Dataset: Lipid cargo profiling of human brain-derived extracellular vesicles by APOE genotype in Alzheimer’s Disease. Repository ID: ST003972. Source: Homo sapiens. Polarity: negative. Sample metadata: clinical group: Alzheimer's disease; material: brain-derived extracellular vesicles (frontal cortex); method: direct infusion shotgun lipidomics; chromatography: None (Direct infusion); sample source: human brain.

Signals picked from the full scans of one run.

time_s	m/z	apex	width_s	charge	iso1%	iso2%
7	677.451	7.9e4	4	-	-	-
7	818.536	7.7e4	4	-	-	-
7	757.505	6.7e4	5	-	-	-
7	736.407	5.8e4	6	-	-	-
7	560.963	5.7e4	6	-	-	-
8	691.947	1.7e5	9	-	-	-
8	708.949	1.6e5	9	-	-	-
8	840.939	1.6e5	12	-	-	-
8	828.507	1.1e5	27	-	-	-
8	803.530	8.1e4	19	-	-	-
8	682.951	7.9e4	8	-	-	-
8	949.532	7.3e4	3	-	-	-
8	767.941	3.8e5	11	-	-	-
8	834.937	1.6e5	8	-	-	-
8	593.452	1.6e5	12	-	-	-
8	726.442	1.4e5	14	-	-	-
8	874.939	1.4e5	11	-	-	-
8	893.434	1.1e5	18	-	-	-
8	810.442	1.1e5	9	-	-	-
8	809.435	1.0e5	12	-	-	-
8	732.947	9.4e4	5	-	-	-
8	609.456	8.3e4	22	-	-	-
8	745.505	8.0e4	14	-	-	-
8	907.933	7.6e4	13	-	-	-
8	782.536	6.4e4	12	-	-	-
9	633.953	1.4e5	13	-	-	-
9	683.951	1.1e5	19	-	-	-
9	976.932	9.8e4	30	-	-	-
9	621.445	7.9e4	5	-	-	-
9	866.521	7.3e4	28	-	-	-
9	736.990	7.3e4	7	-	-	-
9	774.946	1.6e5	12	-	-	-
9	868.436	6.8e4	4	-	-	-
10	768.959	6.8e4	5	-	-	-
11	866.595	8.1e4	15	-	-	-
11	619.920	7.0e4	11	-	-	-
11	631.490	6.5e4	4	-	-	-
12	840.575	1.0e5	38	-	-	-
12	743.490	8.5e4	18	-	-	-
13	733.938	8.8e4	7	-	-	-
